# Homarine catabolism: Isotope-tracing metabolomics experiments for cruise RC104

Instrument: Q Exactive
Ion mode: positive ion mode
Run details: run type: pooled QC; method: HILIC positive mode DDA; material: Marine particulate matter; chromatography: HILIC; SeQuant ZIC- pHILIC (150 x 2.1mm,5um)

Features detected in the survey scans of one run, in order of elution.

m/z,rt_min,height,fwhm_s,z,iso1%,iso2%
251.915,14.66,1.2e4,25,-,-,-
252.013,14.66,1.2e4,14,-,-,-
304.995,14.66,1.1e4,28,-,-,-
103.087,14.66,9.6e3,39,-,-,-
600.888,14.66,9.4e3,10,-,-,-
162.971,14.66,9.1e3,15,-,-,-
367.958,14.69,6.4e4,19,-,-,-
293.991,14.69,6.3e4,22,1,18,-
367.970,14.69,5.3e4,20,-,-,-
483.899,14.69,5.0e4,13,-,-,-
765.494,14.69,4.9e4,10,1,69,-
252.964,14.69,4.5e4,21,-,-,-
468.922,14.69,4.4e4,14,-,-,-
345.988,14.69,4.3e4,12,-,-,-
261.997,14.69,3.7e4,31,-,-,-
650.500,14.69,3.6e4,9,-,-,-
880.487,14.69,3.5e4,13,1,80,-
699.905,14.69,3.4e4,10,-,-,-
249.018,14.69,3.2e4,13,-,-,-
584.911,14.69,3.0e4,14,-,-,-
177.948,14.69,3.0e4,34,-,-,-
310.952,14.69,2.8e4,21,-,-,-
90.526,14.69,2.3e4,25,-,-,-
400.911,14.69,2.3e4,48,-,-,-
369.955,14.69,2.0e4,11,-,-,-
409.931,14.69,2.0e4,13,-,-,-
231.994,14.69,2.0e4,6,-,-,-
336.001,14.69,1.7e4,23,-,-,-
585.874,14.69,1.7e4,41,-,-,-
464.876,14.69,1.6e4,11,-,-,-
83.536,14.69,1.6e4,42,-,-,-
416.079,14.69,1.5e4,34,-,-,-
828.880,14.69,1.5e4,10,-,-,-
354.924,14.69,1.3e4,18,-,-,-
374.931,14.69,1.3e4,18,-,-,-
114.105,14.69,1.3e4,143,-,-,-
132.632,14.69,1.2e4,7,-,-,-
699.807,14.69,1.1e4,28,-,-,-
178.997,14.69,9.5e3,24,-,-,-
579.871,14.69,9.4e3,10,-,-,-
198.128,14.69,9.0e3,94,-,-,-
238.981,14.69,8.8e3,12,-,-,-
101.035,14.69,8.3e3,11,-,-,-
249.021,14.70,6.7e4,15,-,-,-
460.982,14.70,6.7e4,12,-,-,-
161.059,14.70,5.6e4,18,-,-,-
103.051,14.70,4.8e4,27,-,-,-
469.918,14.70,4.7e4,18,-,-,-
826.884,14.70,4.3e4,13,-,-,-
448.899,14.70,3.9e4,15,-,-,-
364.014,14.70,3.8e4,13,-,-,-
276.053,14.70,3.7e4,20,-,-,-
365.019,14.70,3.5e4,10,-,-,-
597.958,14.70,3.3e4,17,-,-,-
712.952,14.70,2.6e4,21,-,-,-
513.892,14.70,2.4e4,18,-,-,-
700.855,14.70,2.3e4,25,-,-,-
596.994,14.70,2.2e4,12,-,-,-
99.531,14.70,2.2e4,24,-,-,-
577.972,14.70,2.0e4,10,-,-,-
179.010,14.70,2.0e4,23,-,-,-
91.543,14.70,1.9e4,20,-,-,-
279.961,14.70,1.9e4,20,-,-,-
711.989,14.70,1.8e4,12,-,-,-
134.032,14.70,1.8e4,15,-,-,-
254.972,14.70,1.5e4,19,-,-,-
296.934,14.70,1.5e4,13,-,-,-
270.975,14.70,1.3e4,11,-,-,-
462.978,14.70,1.3e4,10,-,-,-
690.970,14.70,1.3e4,15,-,-,-
683.829,14.70,1.3e4,29,-,-,-
111.541,14.70,1.3e4,16,-,-,-
205.994,14.70,1.2e4,37,-,-,-
827.945,14.70,1.1e4,15,-,-,-
353.997,14.70,1.1e4,15,-,-,-
587.858,14.70,1.0e4,13,-,-,-
816.949,14.70,9.3e3,8,-,-,-
483.907,14.70,8.3e3,11,-,-,-
482.964,14.72,4.9e4,14,-,-,-
598.892,14.72,3.0e4,15,-,-,-
713.886,14.72,2.7e4,18,-,-,-
215.089,14.72,2.7e4,34,-,-,-
510.846,14.72,2.6e4,22,-,-,-
421.902,14.72,2.4e4,45,-,-,-
263.994,14.72,1.9e4,29,-,-,-
461.927,14.72,1.9e4,27,-,-,-
232.999,14.72,1.8e4,19,-,-,-
409.968,14.72,1.5e4,21,-,-,-
817.946,14.72,1.5e4,11,-,-,-
263.035,14.72,1.5e4,23,-,-,-
222.967,14.72,1.4e4,33,-,-,-
391.046,14.72,1.3e4,10,-,-,-
392.287,14.72,1.2e4,190,-,-,-
875.443,14.72,1.2e4,21,-,-,-
626.888,14.72,1.0e4,14,-,-,-
327.993,14.72,1.0e4,18,-,-,-
165.146,14.72,9.2e3,15,-,-,-
115.095,14.72,8.7e3,26,-,-,-
404.987,14.72,8.7e3,16,-,-,-
223.005,14.74,6.8e4,36,-,-,-
220.023,14.74,3.6e4,26,-,-,-
296.972,14.74,3.0e4,23,-,-,-
235.950,14.74,2.7e4,22,-,-,-
814.899,14.74,2.3e4,14,-,-,-
651.498,14.74,1.9e4,15,-,-,-
220.133,14.74,1.7e4,75,-,-,-
482.001,14.74,1.3e4,14,-,-,-
493.957,14.74,1.2e4,41,-,-,-
321.984,14.74,1.1e4,11,-,-,-
175.123,14.74,9.8e3,56,-,-,-
678.886,14.74,8.8e3,9,-,-,-
139.979,14.74,8.8e3,18,-,-,-
264.013,14.76,4.8e4,30,-,-,-
511.895,14.76,3.7e4,40,1,32,-
278.968,14.76,2.8e4,26,-,-,-
179.981,14.76,2.3e4,31,-,-,-
278.011,14.76,1.7e4,26,-,-,-
231.994,14.76,1.7e4,8,-,-,-
205.998,14.76,1.4e4,20,-,-,-
297.056,14.76,1.3e4,14,-,-,-
172.152,14.76,1.3e4,124,-,-,-
81.521,14.76,1.2e4,36,-,-,-
568.835,14.76,1.2e4,18,-,-,-
352.936,14.76,1.2e4,20,-,-,-
368.959,14.76,1.1e4,12,-,-,-
193.133,14.76,1.0e4,20,-,-,-
158.154,14.76,9.0e3,11,-,-,-
396.913,14.79,3.4e4,44,-,-,-
363.960,14.79,2.6e4,48,-,-,-
280.957,14.79,1.6e4,22,-,-,-
71.069,14.79,1.5e4,14,-,-,-
340.944,14.79,1.4e4,33,-,-,-
203.994,14.79,1.1e4,36,-,-,-
142.122,14.79,8.9e3,10,-,-,-
74.531,14.79,8.9e3,44,-,-,-
436.878,14.81,1.6e4,45,-,-,-
295.988,14.81,1.2e4,15,-,-,-
700.869,14.81,1.2e4,25,-,-,-
297.897,14.81,7.9e3,9,-,-,-
470.881,14.83,4.3e4,41,-,-,-
182.033,14.83,3.2e4,13,-,-,-
385.935,14.83,2.0e4,41,-,-,-
145.985,14.83,1.0e4,22,-,-,-
386.931,14.85,1.8e4,29,-,-,-
73.532,14.87,5.2e4,98,-,-,-
422.898,14.87,2.8e4,33,-,-,-
206.990,14.87,1.2e4,33,-,-,-
223.012,14.87,1.2e4,14,-,-,-
106.053,14.87,1.2e4,113,-,-,-
467.931,14.87,1.1e4,8,-,-,-
243.207,14.87,8.3e3,51,-,-,-
355.368,14.87,8.2e3,17,-,-,-
111.541,14.89,1.0e4,9,-,-,-
304.995,14.89,1.0e4,32,-,-,-
95.050,14.91,5.6e4,12,-,-,-
83.038,14.91,1.5e4,37,-,-,-
584.813,14.91,1.1e4,34,-,-,-
178.123,14.91,9.1e3,21,-,-,-
384.934,14.94,5.8e4,54,-,-,-
195.959,14.94,1.7e4,34,-,-,-
126.035,14.94,9.1e3,8,-,-,-
159.017,14.96,8.9e3,18,-,-,-
266.976,14.98,2.2e4,23,-,-,-
182.033,15.00,2.5e4,9,-,-,-
186.185,15.00,1.5e4,19,-,-,-
343.295,15.00,1.5e4,51,-,-,-
285.004,15.00,1.3e4,59,-,-,-
170.027,15.00,9.8e3,28,-,-,-
219.047,15.00,8.6e3,35,-,-,-
252.144,15.00,8.2e3,12,-,-,-
166.072,15.02,3.7e4,7,-,-,-
102.536,15.02,2.4e4,19,-,-,-
202.085,15.05,2.0e4,7,-,-,-
142.003,15.05,8.2e3,9,-,-,-
189.090,15.07,2.5e4,12,-,-,-
135.047,15.07,9.8e3,51,-,-,-
338.924,15.07,9.5e3,16,-,-,-
95.086,15.07,8.0e3,12,-,-,-
95.050,15.09,5.1e4,15,-,-,-
270.148,15.09,2.9e4,11,-,-,-
97.085,15.09,9.7e3,45,-,-,-
123.015,15.09,9.4e3,20,-,-,-
379.938,15.12,1.8e4,48,-,-,-
257.153,15.12,1.5e4,41,-,-,-
516.850,15.12,1.4e4,13,-,-,-
142.938,15.12,1.3e4,38,-,-,-
442.883,15.12,1.3e4,17,-,-,-
286.967,15.12,1.0e4,33,-,-,-
398.910,15.12,8.9e3,21,-,-,-
520.354,15.12,8.5e3,7,-,-,-
499.824,15.12,7.8e3,14,-,-,-
299.981,15.14,4.1e4,57,-,-,-
123.049,15.14,3.2e4,52,-,-,-
322.946,15.14,2.5e4,51,-,-,-
142.048,15.14,1.4e4,34,-,-,-
123.065,15.14,9.0e3,76,-,-,-
243.978,15.14,8.1e3,30,-,-,-
195.025,15.16,2.6e4,46,-,-,-
164.080,15.16,1.4e4,14,-,-,-
141.006,15.16,1.4e4,7,-,-,-
327.993,15.16,1.3e4,54,-,-,-
260.987,15.16,1.2e4,70,-,-,-
348.967,15.19,6.4e4,62,-,-,-
284.003,15.19,5.2e4,72,-,-,-
468.904,15.19,1.7e4,28,1,45,50
286.001,15.19,1.6e4,48,-,-,-
344.915,15.19,1.1e4,30,-,-,-
168.050,15.19,1.1e4,36,-,-,-
312.016,15.19,8.0e3,18,-,-,-
240.956,15.21,2.1e4,39,-,-,-
406.916,15.21,1.2e4,21,-,-,-
186.036,15.21,1.2e4,75,-,-,-
242.977,15.24,3.0e4,59,-,-,-
473.963,15.24,2.2e4,35,-,-,-
304.977,15.24,1.3e4,93,-,-,-
167.043,15.24,1.2e4,47,-,-,-
123.394,15.24,1.1e4,22,-,-,-
163.524,15.24,8.1e3,19,-,-,-
143.039,15.26,2.6e4,31,-,-,-
172.116,15.26,1.1e4,119,-,-,-
352.259,15.26,9.5e3,122,-,-,-
298.947,15.28,1.7e4,55,-,-,-
141.006,15.28,1.6e4,7,-,-,-
132.102,15.28,1.1e4,42,-,-,-
436.342,15.28,9.0e3,63,-,-,-
138.055,15.28,8.7e3,15,-,-,-
364.944,15.31,1.9e4,34,-,-,-
103.087,15.31,1.5e4,69,-,-,-
357.971,15.31,1.4e4,65,-,-,-
343.971,15.31,9.1e3,48,-,-,-
349.968,15.32,2.0e4,37,-,-,-
241.943,15.32,1.5e4,45,-,-,-
142.048,15.32,1.3e4,20,-,-,-
350.964,15.34,2.0e4,49,-,-,-
257.920,15.34,1.3e4,45,-,-,-
244.974,15.34,9.5e3,54,-,-,-
123.032,15.37,3.0e4,59,-,-,-
164.053,15.37,1.6e4,21,-,-,-
475.961,15.37,8.2e3,48,-,-,-
95.050,15.39,5.1e4,11,-,-,-
284.967,15.39,1.1e4,48,-,-,-
223.945,15.44,1.3e4,55,-,-,-
258.954,15.46,3.2e4,55,-,-,-
164.080,15.46,1.5e4,11,-,-,-
341.994,15.46,1.4e4,42,-,-,-
203.150,15.46,1.3e4,28,-,-,-
125.047,15.46,9.2e3,116,-,-,-
74.033,15.46,7.8e3,10,-,-,-
282.969,15.49,3.8e4,65,-,-,-
145.985,15.49,8.5e3,22,-,-,-
578.907,15.49,7.9e3,23,-,-,-
281.935,15.51,1.3e4,54,-,-,-
474.964,15.51,9.6e3,39,-,-,-
142.123,15.51,9.3e3,42,-,-,-
319.114,15.51,9.2e3,35,-,-,-
143.004,15.51,7.8e3,11,-,-,-
112.051,15.53,9.6e3,12,-,-,-
159.061,15.53,9.1e3,7,-,-,-
101.028,15.53,9.1e3,32,-,-,-
283.970,15.58,1.2e4,56,-,-,-
340.960,15.60,1.1e4,54,-,-,-
83.018,15.60,1.0e4,40,-,-,-
99.988,15.60,9.7e3,109,-,-,-
115.095,15.60,8.5e3,41,-,-,-
137.056,15.60,8.2e3,96,-,-,-
95.050,15.62,5.2e4,13,-,-,-
142.048,15.65,1.8e4,36,-,-,-
450.947,15.65,1.3e4,48,-,-,-
252.144,15.65,8.5e3,35,-,-,-
144.031,15.65,8.1e3,32,-,-,-
222.024,15.70,1.6e4,21,-,-,-
106.038,15.70,8.9e3,42,-,-,-
123.015,15.72,1.0e4,64,-,-,-
77.039,15.74,1.1e4,106,-,-,-
95.049,15.77,5.4e4,8,-,-,-
396.394,15.77,1.0e4,127,-,-,-
234.185,15.77,8.6e3,76,-,-,-
120.033,15.79,9.7e3,41,-,-,-
308.091,15.79,9.1e3,22,-,-,-
142.004,15.79,8.1e3,20,-,-,-
170.027,15.79,7.8e3,22,-,-,-
123.049,15.84,3.5e4,14,-,-,-
158.986,15.84,9.3e3,147,-,-,-
198.009,15.86,3.5e4,82,-,-,-
274.274,15.89,1.2e4,13,-,-,-
164.053,15.91,1.4e4,7,-,-,-
319.114,15.91,1.0e4,56,-,-,-
74.033,15.91,7.8e3,17,-,-,-
95.050,15.93,5.9e4,11,1,12,-
122.688,15.93,1.3e4,76,-,-,-
104.107,15.93,9.4e3,16,-,-,-
164.612,15.93,7.8e3,62,-,-,-
115.060,16.00,1.1e4,45,-,-,-
215.145,16.03,8.3e3,9,-,-,-
178.082,16.03,7.7e3,67,-,-,-
497.918,16.07,1.1e4,35,-,-,-
104.908,16.09,7.9e3,35,-,-,-
142.048,16.11,1.7e4,21,-,-,-
503.911,16.11,9.2e3,42,-,-,-
106.053,16.11,8.9e3,69,-,-,-
283.954,16.14,8.2e3,22,-,-,-
184.074,16.16,8.8e3,19,-,-,-
166.073,16.19,1.2e4,28,-,-,-
160.023,16.21,8.5e3,80,-,-,-
95.050,16.23,6.5e4,17,-,-,-
222.952,16.23,8.1e3,45,-,-,-
88.089,16.23,7.8e3,30,-,-,-
73.078,16.25,8.7e3,67,-,-,-
392.287,16.25,8.6e3,29,-,-,-
115.059,16.28,1.7e4,7,-,-,-
158.154,16.28,9.5e3,92,-,-,-
663.860,16.28,8.2e3,24,-,-,-
206.934,16.30,8.2e3,11,-,-,-
123.394,16.35,1.2e4,37,-,-,-
123.015,16.35,9.6e3,76,-,-,-
201.001,16.35,9.3e3,30,-,-,-
120.024,16.35,8.0e3,19,-,-,-
384.402,16.38,9.7e3,127,-,-,-
512.894,16.38,8.1e3,34,-,-,-
434.929,16.38,7.8e3,28,-,-,-
119.040,16.40,2.2e4,45,-,-,-
224.987,16.40,8.3e3,83,-,-,-
344.955,16.42,9.6e3,11,-,-,-
324.216,16.42,9.1e3,69,-,-,-
142.048,16.45,1.4e4,8,-,-,-
88.088,16.45,7.8e3,29,-,-,-
383.399,16.47,3.6e4,339,-,-,-
284.196,16.47,2.7e4,484,-,-,-
558.917,16.47,9.3e3,28,-,-,-
240.956,16.47,9.2e3,13,-,-,-
503.911,16.47,8.0e3,29,-,-,-
156.982,16.49,2.7e4,57,-,-,-
119.040,16.54,2.1e4,9,-,-,-
295.977,16.54,8.4e3,11,-,-,-
189.160,16.56,1.9e4,28,-,-,-
142.048,16.56,1.4e4,6,-,-,-
313.143,16.56,1.3e4,76,-,-,-
120.033,16.56,1.0e4,97,-,-,-
96.045,16.56,9.5e3,80,-,-,-
416.977,16.56,9.3e3,179,-,-,-
74.531,16.56,8.2e3,21,-,-,-
142.004,16.56,8.0e3,17,-,-,-
162.929,16.61,8.9e3,66,-,-,-
226.180,16.61,8.6e3,47,-,-,-
195.088,16.61,8.0e3,27,-,-,-
133.097,16.63,6.0e4,31,-,-,-
203.006,16.63,2.6e4,200,-,-,-
105.074,16.63,9.3e3,113,-,-,-
132.966,16.63,8.7e3,76,-,-,-
142.048,16.65,1.4e4,20,-,-,-
178.122,16.65,8.5e3,53,-,-,-
83.086,16.65,8.0e3,11,-,-,-
116.071,16.67,3.7e4,30,-,-,-
198.009,16.67,3.3e4,14,-,-,-
159.113,16.67,1.6e4,24,-,-,-
229.950,16.67,1.0e4,132,-,-,-
498.914,16.67,1.0e4,45,-,-,-
115.087,16.67,9.9e3,39,-,-,-
104.908,16.67,9.4e3,39,-,-,-
75.094,16.67,8.7e3,27,-,-,-
663.860,16.67,8.4e3,28,-,-,-
175.123,16.67,8.2e3,148,-,-,-
170.027,16.70,1.0e4,15,-,-,-
329.964,16.70,9.9e3,48,-,-,-
525.893,16.70,8.9e3,21,-,-,-
183.032,16.72,1.1e4,323,-,-,-
178.082,16.72,9.4e3,52,-,-,-
122.688,16.77,1.3e4,10,-,-,-
123.394,16.77,1.3e4,30,-,-,-
215.145,16.77,1.3e4,14,-,-,-
113.071,16.77,9.2e3,112,-,-,-
254.965,16.77,9.0e3,42,-,-,-
165.147,16.79,1.0e4,39,-,-,-
343.295,16.79,1.0e4,19,-,-,-
260.997,16.79,9.7e3,135,-,-,-
145.985,16.82,8.1e3,41,-,-,-
95.019,16.82,8.0e3,28,-,-,-
253.952,16.87,9.9e3,88,-,-,-
153.050,16.87,9.1e3,120,-,-,-
88.088,16.87,8.7e3,45,-,-,-
119.040,16.89,2.4e4,21,-,-,-
280.998,16.91,7.8e3,36,-,-,-
256.975,16.94,1.0e4,24,-,-,-
201.001,16.94,9.5e3,41,-,-,-
117.102,16.94,9.1e3,95,-,-,-
294.978,16.94,8.7e3,15,-,-,-
247.960,16.96,2.2e4,392,-,-,-
158.154,16.96,1.0e4,37,-,-,-
191.957,16.96,7.8e3,16,-,-,-
329.964,16.96,7.7e3,13,-,-,-
498.914,16.98,9.7e3,11,-,-,-
503.911,16.98,9.4e3,11,-,-,-
222.952,17.01,9.5e3,70,-,-,-
123.066,17.01,9.5e3,108,-,-,-
234.185,17.01,9.2e3,145,-,-,-
259.020,17.01,8.3e3,11,-,-,-
544.937,17.01,7.7e3,55,-,-,-
115.060,17.03,1.2e4,69,-,-,-
163.075,17.03,8.2e3,57,-,-,-
122.688,17.08,1.2e4,15,-,-,-
